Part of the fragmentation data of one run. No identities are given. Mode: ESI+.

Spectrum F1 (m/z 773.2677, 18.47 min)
[125.0003,3] [184.0732,100] [185.0769,24] [186.0778,13]

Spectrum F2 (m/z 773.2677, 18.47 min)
[184.0864,100] [185.0515,29] [186.0502,9] [291.2621,4] [389.3420,4] [456.4272,2] [478.2806,4] [523.4520,3] [589.7604,3] [652.3873,6] [713.4772,29] [714.5489,14] [736.6531,3] [737.8052,2] [744.3672,2]

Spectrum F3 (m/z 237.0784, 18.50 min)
[104.1223,35] [133.1523,6] [171.0081,6] [177.1612,3] [191.1493,14] [193.9533,5] [201.1296,8] [218.0978,21] [219.2305,100]

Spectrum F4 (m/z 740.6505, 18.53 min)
[184.0034,100] [184.9824,23] [185.9756,9] [599.5175,6] [722.5529,13]

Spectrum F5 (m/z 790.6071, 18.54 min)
[184.0122,14] [605.5634,5] [608.4302,8] [649.4861,11] [692.4327,2] [730.3852,7] [731.5305,7] [732.5326,100]

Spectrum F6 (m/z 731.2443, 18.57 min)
[184.0731,100] [185.0767,15] [237.0792,55] [238.0797,23] [311.0979,2]

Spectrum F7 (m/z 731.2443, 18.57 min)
[184.0441,65] [185.0148,13] [237.0632,10] [238.0664,6] [680.8208,4] [682.0945,100] [712.5158,8]

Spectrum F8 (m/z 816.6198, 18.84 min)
[97.8651,3] [124.8365,4] [136.0750,3] [160.1145,3] [163.9031,3] [163.9513,3] [184.0732,100] [210.0765,4] [227.0545,3] [366.4221,3] [471.7034,4] [478.3295,12] [502.3314,15] [518.6315,4] [526.3363,9] [552.3420,6] [669.5656,3] [669.7817,4]

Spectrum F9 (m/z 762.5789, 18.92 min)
[124.9997,3] [184.0733,100] [185.0769,44] [186.0776,48] [187.0812,11]

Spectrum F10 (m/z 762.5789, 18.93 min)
[184.0085,100] [184.9893,56] [186.0102,54] [187.0270,17]

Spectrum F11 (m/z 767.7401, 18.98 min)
[184.1043,72] [418.3642,7] [503.4538,21] [509.2822,5] [510.0569,7] [527.4474,8] [555.6904,8] [578.6199,35] [584.5036,28] [625.6266,9] [626.6329,62] [639.4588,9] [665.2919,6] [707.5311,9] [708.5009,100] [709.4540,11] [749.6453,11] [750.5732,17]

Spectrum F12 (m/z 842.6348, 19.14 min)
[124.9998,4] [129.9961,3] [146.9817,20] [178.8113,3] [184.0729,100] [241.8851,3] [288.3001,3] [359.6611,4] [423.6720,4] [457.6545,4] [543.2103,3] [623.4598,4] [637.5223,10] [659.5012,59] [783.4885,8] [791.2344,4] [835.9640,3]

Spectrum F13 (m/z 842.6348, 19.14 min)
[184.0547,8] [657.6348,7] [659.5071,20] [782.5397,5] [783.5146,100] [784.5873,91]

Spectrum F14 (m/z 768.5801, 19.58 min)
[184.0303,100] [185.0331,26] [186.0493,6] [526.3793,4] [527.3265,8] [528.3469,5] [585.4449,3] [709.4653,12]

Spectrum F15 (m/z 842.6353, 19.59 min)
[183.9648,11] [657.5651,17] [782.4445,7] [783.5293,35] [784.5659,100] [796.4758,3] [802.9858,3] [806.4483,2] [824.8002,2]

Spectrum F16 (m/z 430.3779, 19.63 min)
[136.0517,3] [149.0436,4] [163.0346,13] [164.0483,26] [165.0391,100] [166.0338,14] [175.0594,5] [177.1188,4] [191.0672,6] [201.1289,3] [205.0602,40] [206.0725,4] [219.0759,8] [387.2930,8] [401.3430,14] [402.3311,7] [411.3248,15] [412.3426,10]

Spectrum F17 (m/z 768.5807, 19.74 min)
[184.0224,100] [185.0389,23] [186.1185,7] [481.3948,3] [526.4305,3] [527.3134,7] [528.3458,4] [585.5803,4] [625.5878,2] [626.4967,2] [627.5458,33] [670.6469,3] [709.5607,17]

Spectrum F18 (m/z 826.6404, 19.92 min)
[184.0354,20] [279.2905,6] [343.1628,7] [462.3811,9] [464.4294,23] [589.5994,6] [641.6424,17] [702.5284,6] [738.6196,6] [764.4886,13] [767.4294,100] [768.5781,44] [790.7050,6] [791.4922,12] [792.5296,7] [794.5832,11] [796.9487,7] [808.6844,16]

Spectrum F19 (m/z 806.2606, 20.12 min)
[237.0132,20] [238.0108,7] [239.1185,7] [311.1410,2] [535.1731,3] [623.4243,2] [747.3605,7] [755.1866,2] [756.3511,16] [757.1236,100]

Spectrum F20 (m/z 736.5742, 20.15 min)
[124.9997,3] [184.0732,100] [185.0768,25] [186.0776,10]

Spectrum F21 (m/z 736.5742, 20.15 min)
[183.9822,100] [184.9805,27] [185.9794,10]

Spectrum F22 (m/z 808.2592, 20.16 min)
[146.9820,2] [163.0605,4] [184.0731,32] [223.0646,3] [237.0792,100] [238.0797,46] [239.0756,68] [240.0765,14] [241.0736,4] [311.0962,3] [312.0979,3] [313.0948,5] [624.5074,3]

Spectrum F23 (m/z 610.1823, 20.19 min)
[147.0656,4] [149.0449,16] [167.0555,2] [221.0844,31] [225.0429,2] [239.0951,10] [266.9991,10] [281.0513,19] [285.0098,21] [299.0618,15] [326.9654,3] [344.9770,4] [355.0700,100] [400.9845,15] [415.0370,11] [418.9953,5] [489.0557,2]

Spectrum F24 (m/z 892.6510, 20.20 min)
[490.4431,8] [756.5142,14] [832.6434,3] [834.0920,20] [834.6926,100] [857.1313,3] [874.8398,5]

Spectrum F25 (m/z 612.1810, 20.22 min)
[149.0447,30] [221.0841,38] [222.0848,13] [223.0807,15] [239.0948,14] [266.9987,13] [281.0510,18] [283.0476,14] [285.0094,28] [286.0092,13] [287.0066,19] [299.0613,18] [301.0587,12] [355.0696,70] [356.0700,47] [357.0673,100] [402.9820,23] [417.0344,13]

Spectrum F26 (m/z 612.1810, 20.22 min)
[221.0883,4] [267.0764,2] [281.0419,4] [282.0583,2] [283.0197,3] [355.0377,61] [356.0669,45] [357.0507,100] [371.1647,3] [373.1552,5] [579.0562,8] [595.0672,4]

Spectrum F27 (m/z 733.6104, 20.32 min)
[184.0301,100] [184.9983,34] [185.9763,12] [715.5945,15]

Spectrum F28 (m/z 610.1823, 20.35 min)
[147.0656,4] [149.0448,15] [167.0553,3] [221.0842,29] [239.0950,10] [266.9987,9] [281.0510,19] [285.0096,21] [299.0614,14] [326.9661,2] [344.9761,4] [355.0697,100] [400.9843,14] [415.0368,11] [418.9948,5] [489.0553,3]

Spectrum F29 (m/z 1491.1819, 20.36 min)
[713.5958,3] [730.7053,2] [731.5782,58] [745.6758,2] [760.5621,100] [774.6144,9] [943.5837,96]

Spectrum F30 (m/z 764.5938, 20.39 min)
[124.9995,3] [184.0732,100] [185.0769,44] [186.0776,47] [187.0812,10]

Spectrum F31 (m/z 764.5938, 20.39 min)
[183.9942,100] [184.9716,58] [185.9506,62] [186.9477,14] [188.0918,4] [623.6721,3] [636.9846,5]

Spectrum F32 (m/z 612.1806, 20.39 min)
[149.0447,23] [221.0842,41] [222.0845,9] [223.0807,14] [239.0947,14] [266.9973,8] [281.0515,19] [283.0493,10] [285.0096,18] [286.0100,8] [287.0069,16] [299.0626,13] [301.0596,11] [355.0700,69] [356.0704,37] [357.0677,100] [402.9828,23] [417.0354,10]

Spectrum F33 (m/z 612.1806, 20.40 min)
[221.0772,4] [281.1047,6] [282.0569,2] [283.0641,4] [355.0110,59] [356.0168,41] [357.0104,100] [372.1691,3] [373.0819,6] [417.1028,3] [578.3071,2] [579.0980,7]

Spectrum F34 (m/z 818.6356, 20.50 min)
[184.1072,17] [504.3944,8] [505.4257,3] [506.4173,3] [517.3023,2] [526.1821,3] [527.2060,3] [552.5216,3] [635.6006,3] [666.9032,2] [675.7309,4] [676.5304,14] [677.6196,8] [690.6030,6] [758.9000,5] [759.5962,16] [760.5767,100]

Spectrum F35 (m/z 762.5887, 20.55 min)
[184.0409,100] [185.0446,30] [186.1257,14] [378.3716,3]

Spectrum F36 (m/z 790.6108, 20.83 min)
[124.9998,4] [184.0733,100] [185.0769,41] [186.0777,42] [187.0811,8]

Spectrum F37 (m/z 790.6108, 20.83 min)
[183.9464,100] [184.9629,52] [185.9564,45] [186.9876,13] [187.9537,3]

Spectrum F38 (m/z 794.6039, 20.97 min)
[184.0306,77] [480.3216,2] [554.3415,12] [653.5270,100] [734.5597,6] [750.4297,2]

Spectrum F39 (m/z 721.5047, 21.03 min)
[183.9956,100] [185.1786,15] [255.0198,15] [280.2619,75] [282.9728,26] [295.2843,16] [348.9822,15] [596.6078,40] [597.5605,45] [658.7271,19] [661.4377,34] [663.5027,29] [664.2546,19] [678.4866,20] [690.7835,16] [694.7430,28] [702.6909,16] [703.6752,25]

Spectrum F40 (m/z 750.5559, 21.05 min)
[124.9992,2] [146.9817,14] [184.0732,100] [185.0768,21] [186.0774,7] [361.2732,2] [387.2883,3] [604.5372,4] [626.5209,6]

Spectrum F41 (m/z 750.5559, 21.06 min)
[184.0242,88] [185.0811,23] [361.2849,6] [364.2568,29] [387.2892,15] [390.2309,32] [392.2254,11] [603.5441,4] [604.5366,5] [609.5632,5] [625.4974,75] [626.4847,100] [652.6160,2] [663.4843,16] [706.4763,4] [707.5479,8] [732.5292,9]

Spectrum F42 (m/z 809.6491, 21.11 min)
[184.0312,49] [625.5334,23] [626.6158,16] [749.5020,100] [750.4958,66] [791.6210,12]

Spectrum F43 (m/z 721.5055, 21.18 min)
[124.9997,3] [184.0732,100] [185.0769,27] [186.0776,16]

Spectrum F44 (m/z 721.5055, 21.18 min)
[183.9893,100] [184.9853,33] [185.9739,17] [479.2625,5] [480.3671,8] [481.1938,3] [482.1528,3] [596.5499,5] [597.4404,5] [661.3608,2] [663.4365,3] [703.6227,4]

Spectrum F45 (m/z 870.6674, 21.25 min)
[114.8499,3] [115.9260,3] [161.8772,3] [180.0813,3] [184.0731,100] [246.9281,3] [274.8737,3] [310.0044,6] [363.4176,3] [395.7822,3] [424.3983,3] [536.0562,3] [566.4805,3] [579.5996,4] [621.3484,3] [685.2357,4]

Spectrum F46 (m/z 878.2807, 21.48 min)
[237.0140,25] [311.0589,5] [355.0080,2] [533.0298,3] [607.0744,9] [828.2739,12] [829.1379,100]

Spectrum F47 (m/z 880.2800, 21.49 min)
[163.0604,4] [223.0635,4] [237.0793,100] [238.0797,26] [239.0756,23] [311.0974,6] [312.0989,2] [313.0955,2]

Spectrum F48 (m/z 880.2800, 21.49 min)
[237.0378,16] [238.0768,5] [239.0290,5] [311.1240,2] [609.0885,6] [830.1920,14] [831.1443,100]

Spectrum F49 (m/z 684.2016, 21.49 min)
[147.0656,9] [149.0449,33] [207.0323,10] [221.0844,47] [223.0639,7] [225.0430,31] [239.0952,15] [266.9991,10] [281.0512,19] [285.0098,22] [299.0618,14] [341.0177,100] [355.0701,63] [359.0287,78] [400.9846,18] [418.9951,5] [429.0887,32] [475.0034,7]

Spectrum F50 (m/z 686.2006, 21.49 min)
[149.0448,58] [221.0843,70] [223.0796,24] [225.0428,47] [239.0948,23] [285.0097,24] [341.0176,100] [342.0179,55] [343.0155,98] [355.0699,71] [356.0704,43] [357.0674,72] [359.0285,81] [360.0291,43] [361.0259,84] [429.0887,28] [430.0893,24] [431.0868,55]

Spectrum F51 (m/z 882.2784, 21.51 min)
[163.0605,6] [223.0642,5] [225.0593,2] [237.0794,100] [238.0800,44] [239.0760,62] [240.0773,12] [241.0728,3] [311.0975,3] [312.0981,2] [313.0959,4]

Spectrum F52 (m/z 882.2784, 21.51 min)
[237.0266,13] [238.0583,8] [238.9897,7] [536.0387,2] [609.1097,3] [610.1627,3] [611.1627,4] [831.0739,3] [832.3842,21] [833.0941,100]

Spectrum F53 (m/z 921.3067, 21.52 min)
[309.1105,4] [351.3572,6] [491.5479,8] [492.5650,3] [727.8909,3] [737.5223,5] [742.3683,4] [782.9317,13] [783.5861,4] [801.0468,5] [802.5921,5] [833.4843,7] [835.5690,100] [836.4935,21] [846.5905,4] [861.5424,30] [862.5618,13] [903.2272,20]

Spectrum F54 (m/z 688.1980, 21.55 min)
[268.9813,3] [340.9520,10] [342.0789,9] [343.0354,16] [343.9220,7] [344.9878,8] [355.0331,7] [356.0977,8] [357.0641,27] [357.9817,9] [359.0245,16] [429.0741,14] [430.0502,24] [430.9990,100] [431.9904,51] [433.0648,99] [449.1071,3] [655.0117,3]

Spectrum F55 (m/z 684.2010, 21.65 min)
[147.0655,9] [149.0448,32] [207.0326,8] [221.0843,51] [223.0636,7] [225.0427,29] [239.0952,15] [266.9986,9] [281.0511,21] [285.0096,19] [299.0614,14] [341.0175,100] [355.0698,73] [359.0285,79] [400.9840,16] [418.9945,6] [429.0884,46] [475.0030,9]

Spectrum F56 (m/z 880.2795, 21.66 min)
[163.0602,4] [223.0635,4] [237.0792,100] [238.0798,21] [239.0756,21] [311.0975,5]

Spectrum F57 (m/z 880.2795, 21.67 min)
[237.0618,17] [238.1274,4] [239.1017,5] [609.1396,8] [830.2356,13] [831.1214,100]

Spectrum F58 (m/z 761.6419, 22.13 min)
[184.0619,100] [185.0862,33] [186.0746,10] [742.5619,4] [743.6157,20] [761.6487,3]

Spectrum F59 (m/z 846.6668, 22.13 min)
[522.7720,3] [530.2256,4] [531.5558,7] [663.3692,4] [664.5402,4] [704.1953,6] [705.0250,2] [705.6260,3] [786.8158,4] [787.5193,44] [788.6025,100] [807.6938,4] [814.6902,3] [828.4976,4] [833.7945,4] [834.6954,3] [837.2607,13] [838.0618,4]

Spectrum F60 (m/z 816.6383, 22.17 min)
[184.0356,100] [185.0158,25] [186.0282,7] [506.7705,2] [515.9409,8] [602.5825,7] [757.6130,3] [778.1279,4] [787.1104,3] [797.6718,2] [798.7686,3] [807.6620,14]

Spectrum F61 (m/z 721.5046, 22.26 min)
[104.0538,4] [109.1017,4] [139.8294,3] [147.9315,3] [147.9475,3] [177.1691,3] [182.2107,3] [184.0731,100] [185.0767,9] [192.1210,3] [261.0132,4] [294.8339,3] [416.3086,5] [425.3097,20] [467.3038,3] [580.5408,19] [622.5510,4] [665.9300,4]

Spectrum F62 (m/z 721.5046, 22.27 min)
[184.0105,46] [412.7780,5] [424.7000,5] [425.4722,60] [438.1062,5] [575.5617,13] [579.5370,19] [580.5430,100] [597.5914,6] [647.8459,4] [661.6298,24] [676.6465,4] [677.6094,4] [702.5533,9] [703.3973,30] [704.6489,13] [711.9808,12] [712.7562,9]

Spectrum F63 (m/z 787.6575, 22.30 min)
[184.0218,100] [185.0403,27] [186.0295,9] [768.7265,4] [769.7549,21]

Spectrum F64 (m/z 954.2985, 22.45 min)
[163.0604,4] [207.0684,2] [223.0638,5] [237.0794,100] [238.0800,25] [239.0758,18] [311.0980,5] [312.0989,2]

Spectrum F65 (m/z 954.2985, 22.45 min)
[237.0058,18] [238.0023,4] [239.0169,4] [311.0096,2] [609.0703,2] [681.0591,2] [682.1221,3] [683.1052,7] [904.0620,20] [905.1136,100]

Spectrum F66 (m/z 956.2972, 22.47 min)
[163.0605,4] [223.0632,4] [225.0589,2] [237.0794,100] [238.0799,43] [239.0759,48] [240.0774,8] [241.0728,3] [311.0970,3] [312.0978,2] [313.0954,3]

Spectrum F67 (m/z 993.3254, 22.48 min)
[399.3362,22] [441.1865,19] [679.6304,48] [709.4850,53] [738.4125,17] [785.7358,33] [808.0828,26] [811.6972,23] [825.7867,17] [853.6862,34] [918.8707,38] [932.6516,40] [933.6655,100] [948.7114,22] [955.6998,52] [957.6440,25] [974.5072,79] [975.6635,57]

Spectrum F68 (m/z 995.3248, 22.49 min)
[553.9313,16] [557.2287,17] [652.4866,83] [700.7562,22] [751.5068,27] [801.5916,26] [834.7246,29] [859.7564,15] [881.5874,43] [908.0516,16] [932.6302,21] [935.1723,100] [943.0073,20] [950.9070,32] [952.0769,28] [959.7474,21] [976.9002,49] [977.8811,22]

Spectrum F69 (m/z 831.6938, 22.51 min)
[183.9983,100] [813.6937,9]

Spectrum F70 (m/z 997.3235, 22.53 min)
[584.3926,29] [672.5969,21] [699.7802,24] [701.3505,67] [744.3272,58] [745.4971,45] [756.4332,30] [758.4450,29] [813.6196,20] [854.5154,33] [861.4969,35] [881.7575,24] [883.4591,33] [923.9998,37] [937.4730,100] [939.6422,30] [954.3075,26] [960.6919,20]

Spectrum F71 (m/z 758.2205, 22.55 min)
[147.0656,16] [149.0448,66] [167.0555,9] [184.0733,16] [207.0322,9] [221.0844,51] [225.0429,31] [239.0951,17] [281.0512,100] [285.0097,15] [299.0617,74] [326.9659,13] [341.0177,71] [344.9764,19] [355.0700,45] [359.0286,57] [415.0369,55] [429.0885,15]

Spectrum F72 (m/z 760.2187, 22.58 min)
[149.0448,94] [184.0731,71] [221.0842,61] [225.0428,39] [281.0510,100] [282.0519,36] [283.0483,52] [299.0614,73] [301.0593,34] [341.0177,63] [342.0179,31] [343.0152,49] [355.0695,37] [357.0667,34] [359.0285,44] [361.0259,47] [415.0363,36] [417.0347,54]

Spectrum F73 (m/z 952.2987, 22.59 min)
[237.0558,22] [311.0664,4] [607.1817,4] [681.0817,12] [901.8607,7] [903.1466,100]

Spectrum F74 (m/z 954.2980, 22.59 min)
[163.0603,5] [223.0632,4] [237.0791,100] [238.0797,25] [239.0757,19] [311.0972,6] [312.0991,2]

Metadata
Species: Homo sapiens
Mass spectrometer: LTQ Velos ETD
Clinical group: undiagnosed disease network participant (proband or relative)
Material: blood plasma
Method: LC-MS/MS lipidomics positive mode
Project: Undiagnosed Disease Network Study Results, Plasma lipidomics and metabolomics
